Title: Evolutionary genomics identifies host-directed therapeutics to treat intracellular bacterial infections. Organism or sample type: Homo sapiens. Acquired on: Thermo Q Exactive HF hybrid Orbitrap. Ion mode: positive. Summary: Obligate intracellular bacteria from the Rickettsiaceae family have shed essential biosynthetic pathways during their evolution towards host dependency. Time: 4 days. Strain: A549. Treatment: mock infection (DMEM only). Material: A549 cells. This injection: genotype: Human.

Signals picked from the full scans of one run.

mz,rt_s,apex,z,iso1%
214.1460,516,2.3e5,-,-
296.0657,517,1.9e6,-,-
247.0580,517,8.5e5,-,-
663.2340,517,7.0e5,-,-
90.9765,517,4.4e5,-,-
221.0185,517,3.7e5,-,-
70.0228,517,3.1e5,-,-
74.0964,517,2.0e6,-,-
460.2048,517,1.3e6,-,-
90.0549,517,7.7e5,-,-
284.1062,517,5.5e5,-,-
316.1626,517,4.5e5,-,-
389.1789,517,3.8e5,-,-
210.0580,517,3.6e5,-,-
70.0218,517,3.2e5,-,-
71.0729,517,2.5e5,-,-
218.1499,517,2.5e5,-,-
184.0732,517,2.4e6,-,-
125.0001,517,1.5e6,-,-
64.7772,517,8.7e5,-,-
64.7783,517,5.5e5,-,-
86.0965,517,5.0e5,-,-
502.2150,517,4.0e5,-,-
71.0735,517,3.2e5,-,-
346.0090,518,4.9e5,-,-
210.5794,518,3.7e5,-,-
472.2396,518,3.5e5,-,-
387.2710,518,3.0e5,-,-
601.1610,518,3.0e6,1,22
405.2087,518,1.2e6,1,20
344.0907,518,7.5e5,-,-
119.0684,518,5.9e5,-,-
416.2249,518,5.8e5,-,-
304.0658,519,2.4e6,1,12
473.1769,519,2.1e6,-,-
339.1030,519,5.8e5,-,-
347.1922,519,3.5e5,-,-
240.0503,519,2.8e5,-,-
107.0702,519,2.7e5,-,-
427.1190,519,2.4e6,-,-
660.1726,519,1.9e6,1,29
276.0710,519,7.5e5,-,-
88.0393,519,7.5e5,-,-
468.1455,519,7.0e5,-,-
80.5177,519,6.9e5,-,-
286.0553,519,5.9e5,-,-
258.0612,519,5.9e5,-,-
212.0552,519,4.8e5,-,-
80.5192,519,4.8e5,-,-
524.1713,519,3.5e5,-,-
229.1182,519,3.2e5,-,-
149.1171,519,2.7e5,-,-
419.3152,519,2.4e5,-,-
665.1279,520,2.8e6,1,24
430.1378,520,2.6e6,1,17
60.0445,520,8.2e5,-,-
345.0621,520,6.2e5,1,23
194.0447,520,5.8e5,-,-
108.0623,520,5.3e5,-,-
566.1815,520,4.7e5,-,-
305.1561,520,4.3e5,-,-
192.1380,520,3.1e5,-,-
63.0633,520,9.8e5,-,-
91.0581,520,7.4e5,-,-
77.0390,520,4.3e5,-,-
230.1133,521,1.4e6,-,-
162.0759,521,1.2e6,-,-
366.0401,521,2.5e5,-,-
234.0969,521,2.4e5,-,-
61.0312,521,2.3e5,-,-
255.1449,521,1.4e6,1,11
276.1551,521,1.4e6,1,15
621.3354,521,1.3e6,2,63
512.1718,521,3.8e5,-,-
93.0738,522,2.1e6,-,-
258.1441,522,7.2e5,-,-
120.0655,522,4.3e5,-,-
457.1115,522,3.5e5,-,-
373.7007,522,2.9e5,2,54
98.9841,522,1.3e6,-,-
114.0661,522,1.2e6,-,-
590.3139,522,3.5e5,1,38
430.2294,522,2.3e5,-,-
454.1299,522,1.5e6,1,18
268.1038,522,2.2e5,-,-
106.0862,523,1.5e6,-,-
87.0553,523,8.9e5,-,-
116.0342,523,8.0e5,-,-
155.0426,523,7.5e5,-,-
157.0607,523,6.2e5,-,-
118.0862,523,1.9e6,-,-
171.0051,523,5.9e5,-,-
322.1060,523,5.0e5,-,-
146.9803,523,2.3e5,-,-
319.1398,524,1.6e6,1,16
361.1978,524,5.2e5,-,-
329.2055,524,3.3e5,2,30
322.1871,525,2.8e6,1,16
359.2648,525,3.9e5,-,-
77.0390,525,3.9e5,-,-
214.0330,525,2.7e5,-,-
469.1299,525,1.6e6,1,21
472.1487,525,7.0e5,1,23
362.9848,525,5.8e5,-,-
554.9648,525,2.6e5,-,-
302.2183,525,2.6e6,1,18
100.0756,525,1.9e6,-,-
359.2397,525,9.2e5,1,17
107.0863,525,3.0e5,-,-
628.3292,525,3.0e5,-,-
318.0583,525,2.9e5,-,-
529.3451,525,2.6e5,-,-
467.1364,525,2.5e5,-,-
260.1967,526,2.6e6,-,-
361.1827,526,2.1e6,1,17
74.0964,526,1.9e6,-,-
149.0574,526,1.3e6,-,-
252.6390,526,1.0e6,2,28
85.0477,526,1.0e6,-,-
132.0623,526,8.0e5,-,-
131.0337,526,7.8e5,-,-
80.0495,526,3.1e5,-,-
104.0675,526,2.4e5,-,-
192.9871,526,1.3e6,-,-
170.0423,526,8.7e5,-,-
171.0763,526,5.2e5,-,-
85.0284,526,4.7e5,-,-
295.1134,526,4.4e5,-,-
200.1028,526,3.8e5,-,-
124.0586,526,3.1e5,-,-
173.0612,526,3.1e5,-,-
298.1322,526,2.9e5,-,-
195.1226,526,2.7e5,-,-
340.0401,526,2.7e5,-,-
377.2027,526,2.4e5,-,-
148.5680,527,3.0e5,-,-
304.1500,527,5.4e5,-,-
423.7282,527,5.3e5,2,37
215.0882,527,4.4e5,-,-
261.2001,527,3.2e5,-,-
346.1607,527,2.7e5,-,-
147.5550,527,2.6e5,-,-
332.6921,527,6.6e5,-,-
384.1873,527,2.7e5,-,-
360.1409,527,2.4e5,-,-
354.1285,527,2.2e5,-,-
93.0738,528,1.6e6,-,-
355.7551,528,5.6e5,2,39
787.4756,528,5.2e5,2,81
493.2783,528,3.9e5,2,55
77.0390,528,3.6e5,-,-
362.0220,528,2.9e5,-,-
224.2006,528,2.5e5,-,-
384.9669,528,3.7e5,-,-
192.0241,528,3.0e5,-,-
201.0869,529,1.2e6,-,-
112.1120,529,5.2e5,-,-
600.2985,529,3.7e5,1,40
798.9398,529,3.7e5,1,49
316.1153,529,3.0e5,-,-
243.0948,529,2.6e5,-,-
708.9103,529,2.3e5,-,-
472.6085,529,9.0e5,3,81
198.0844,529,4.7e5,-,-
790.4255,529,2.8e5,-,-
183.1469,530,1.4e6,-,-
564.3173,530,9.1e5,2,81
289.1504,530,3.9e5,-,-
333.1923,530,3.7e5,-,-
166.1204,530,3.6e5,-,-
113.0709,530,3.2e5,-,-
529.2612,530,3.0e5,-,-
210.1576,530,2.4e5,-,-
189.1729,530,1.9e6,1,7
328.1501,530,1.0e6,-,-
199.0690,530,7.8e5,-,-
133.0800,530,5.4e5,-,-
214.9691,530,5.2e5,-,-
117.1022,530,4.0e5,-,-
125.0709,530,2.8e5,-,-
203.0525,531,1.9e6,-,-
222.0971,531,1.3e6,-,-
302.1344,531,7.8e5,-,-
380.1662,531,5.4e5,-,-
182.1024,531,4.3e5,-,-
301.1690,531,3.2e5,-,-
357.2494,531,3.1e5,-,-
204.0978,532,1.2e6,1,9
182.9850,532,1.0e6,-,-
264.1189,532,7.9e5,-,-
226.0795,532,5.6e5,-,-
799.4418,532,4.0e5,-,-
539.3076,532,3.5e5,3,96
429.1977,532,2.5e5,-,-
238.0449,532,2.5e6,1,6
122.0811,532,2.2e6,1,5
114.0662,532,1.4e6,-,-
431.1187,532,8.6e5,1,14
198.0524,532,7.4e5,-,-
374.1555,532,7.3e5,-,-
322.1065,532,7.0e5,-,-
301.1504,532,6.8e5,-,-
260.1239,532,4.8e5,-,-
345.1767,532,4.0e5,-,-
354.2132,532,3.9e5,-,-
146.1651,532,3.5e5,-,-
453.1006,532,3.3e5,-,-
434.1528,532,3.0e5,-,-
305.1242,532,2.9e5,-,-
702.3778,532,2.6e5,1,47
408.0427,532,2.6e5,-,-
241.0793,532,8.2e5,-,-
260.0269,532,3.3e5,-,-
373.2555,533,3.8e5,-,-
114.1025,533,3.6e5,-,-
214.0333,533,2.4e5,-,-
365.1052,534,1.6e6,1,15
505.2779,534,2.3e5,-,-
100.0759,534,1.8e6,-,-
332.0950,535,1.8e6,1,10
345.2242,535,1.2e6,1,16
487.7847,535,4.9e5,2,67
114.1026,535,4.0e5,-,-
196.1800,535,2.3e5,-,-
333.1767,535,6.7e5,-,-
292.1025,535,6.1e5,1,15
274.0919,535,5.6e5,-,-
124.0869,535,5.3e5,-,-
195.1570,535,3.3e5,-,-
184.0580,535,2.3e5,-,-
260.1967,535,2.7e6,1,16
114.0913,535,1.1e6,1,8
402.0939,536,2.3e6,1,13
116.0706,536,1.0e6,-,-
577.3505,536,4.2e5,2,68
389.2503,536,3.6e5,-,-
424.0757,536,2.8e5,-,-
655.8377,536,2.3e5,-,-
214.0800,536,1.0e6,-,-
95.0491,536,8.4e5,-,-
217.0884,536,5.9e5,-,-
214.1465,536,3.4e5,-,-
74.0964,537,1.9e6,1,6
426.7377,537,7.8e5,2,46
833.4582,537,6.7e5,3,77
196.1590,537,2.3e5,-,-
360.1498,537,6.8e5,1,14
343.1233,537,2.9e5,-,-
716.0643,537,2.5e5,3,88
142.9480,537,2.3e5,-,-
158.1287,537,4.5e5,-,-
225.1322,537,3.6e5,-,-
274.2121,537,3.6e5,-,-
204.1474,538,2.1e6,-,-
312.1162,538,4.0e5,-,-
405.1432,538,2.3e5,-,-
141.9585,538,4.1e5,-,-
373.2554,538,3.4e5,-,-
359.2400,538,2.3e5,-,-
216.9848,539,3.3e5,-,-
98.9841,539,2.0e6,-,-
205.0818,539,1.3e6,-,-
195.0029,539,8.9e5,-,-
634.3567,539,4.0e5,-,-
830.9914,539,4.0e5,2,62
712.0484,539,3.2e5,3,115
362.1654,539,2.6e5,-,-
77.0390,540,4.3e5,-,-
214.0737,540,2.7e5,-,-
251.1234,540,2.6e5,-,-
634.1058,540,2.3e5,2,84
367.1208,540,5.2e5,1,20
542.0659,540,2.7e5,-,-
323.1448,540,2.5e5,-,-
370.0520,540,1.1e6,1,13
76.0393,540,3.5e5,-,-
416.2286,540,3.2e5,-,-
732.7471,540,2.3e5,3,167
136.0617,541,9.5e5,1,8
321.6762,541,5.8e5,-,-
608.2557,541,4.1e5,1,26
695.1324,541,3.1e5,-,-
345.2241,541,3.0e6,1,15
122.0811,541,1.4e6,1,7
430.2767,541,3.5e5,-,-
300.2024,541,2.3e5,-,-
249.1079,542,1.7e6,1,13
214.0778,542,7.6e5,-,-
417.2451,542,3.3e5,-,-
420.1973,542,3.0e5,-,-
214.1051,542,2.5e5,-,-
214.0335,542,2.3e5,-,-
177.0868,542,1.8e6,1,9
741.6579,542,1.7e6,2,114
742.4098,542,1.2e6,2,48
219.0974,542,1.0e6,-,-
326.1818,542,9.5e5,-,-
637.1567,542,8.7e5,1,24
655.1537,542,8.4e5,1,25
816.4408,542,6.7e5,2,58
371.2398,542,6.6e5,-,-
635.3609,542,4.1e5,2,99
361.2444,542,3.6e5,-,-
352.1978,542,3.5e5,-,-
174.1599,542,3.4e5,-,-
375.2056,542,3.3e5,-,-
816.2727,542,3.3e5,3,127
361.1713,542,3.1e5,-,-
799.4484,542,2.9e5,2,94
458.2967,542,2.6e5,-,-
72.0494,542,2.2e5,-,-
179.0484,543,2.9e6,-,-
503.2732,543,2.8e6,2,37
626.3616,543,1.5e6,1,26
233.0589,543,1.4e6,-,-
628.8243,543,9.2e5,2,105
162.0218,543,9.1e5,-,-
86.0964,543,6.2e5,-,-
76.0222,543,5.2e5,-,-
343.2336,543,4.9e5,-,-
363.1869,543,4.3e5,-,-
868.4086,543,4.2e5,3,95
142.0321,543,4.0e5,-,-
77.2721,543,3.8e5,-,-
335.7031,543,3.8e5,-,-
291.0644,543,3.7e5,-,-
290.0804,543,3.5e5,-,-
245.0588,543,3.5e5,-,-
77.2734,543,3.4e5,-,-
103.1229,543,3.3e5,-,-
375.2233,543,3.2e5,-,-
100.0215,543,3.0e5,-,-
222.1162,543,3.0e5,-,-
331.0020,543,2.6e5,-,-
217.1072,543,2.6e5,-,-
68.3514,543,2.6e5,-,-
536.2986,543,2.3e5,2,101
345.2494,543,1.1e6,-,-
375.2349,543,4.3e5,-,-
816.7751,543,3.4e5,-,-
309.6166,543,3.1e5,-,-
146.1651,543,3.0e5,-,-
306.5758,543,2.7e5,-,-
159.0303,543,2.4e5,-,-
376.7058,543,2.3e5,-,-
313.6842,544,1.5e6,2,40
203.2018,544,2.6e5,-,-
91.0542,544,2.3e5,-,-
279.1677,545,2.7e6,2,27
204.1474,545,1.5e6,-,-
664.3411,545,5.6e5,-,-
538.1815,545,3.2e5,-,-
203.0961,545,2.7e5,-,-
100.0756,545,2.2e6,-,-
251.0694,545,1.9e6,1,8
557.3416,545,1.5e6,1,28
259.0856,545,5.3e5,-,-
629.8267,545,3.8e5,-,-
408.1969,545,2.9e5,-,-
356.1928,545,2.4e5,-,-
476.0735,545,2.3e5,-,-
199.1805,545,2.2e5,-,-
106.0862,545,1.3e6,-,-
186.0160,545,4.2e5,-,-
248.1239,546,1.9e6,1,12
632.1266,546,6.2e5,1,26
288.2278,546,2.7e6,1,15
168.9895,546,2.4e6,-,-
447.1719,546,8.2e5,1,19
97.0284,546,7.2e5,-,-
150.9790,546,5.7e5,-,-
403.2295,546,4.0e5,-,-
351.1583,546,3.4e5,-,-
649.0784,546,2.5e5,-,-
74.0964,547,1.8e6,-,-
342.0694,547,1.2e6,1,10
493.0253,547,6.3e5,1,21
553.7733,547,2.7e5,-,-
298.0958,547,2.4e5,-,-
106.0862,547,1.3e6,-,-
463.7473,547,6.7e5,2,43
420.1975,547,2.6e5,1,30
347.0248,548,6.7e5,1,13
309.1284,548,3.3e5,-,-
266.1233,548,3.1e5,-,-
515.0070,548,3.1e5,-,-
190.9714,548,2.7e5,-,-
271.0744,548,2.4e5,-,-
205.0818,548,2.9e6,1,9
249.1080,548,1.8e6,1,9
74.0964,548,1.8e6,-,-
122.0811,548,1.6e6,-,-
235.0922,548,1.1e6,-,-
331.2337,548,7.3e5,1,14
199.1314,548,6.9e5,2,24
187.0712,548,6.7e5,-,-
449.2239,548,5.6e5,1,20
290.1344,548,3.8e5,-,-
306.1591,548,3.8e5,-,-
534.2544,548,3.2e5,2,44
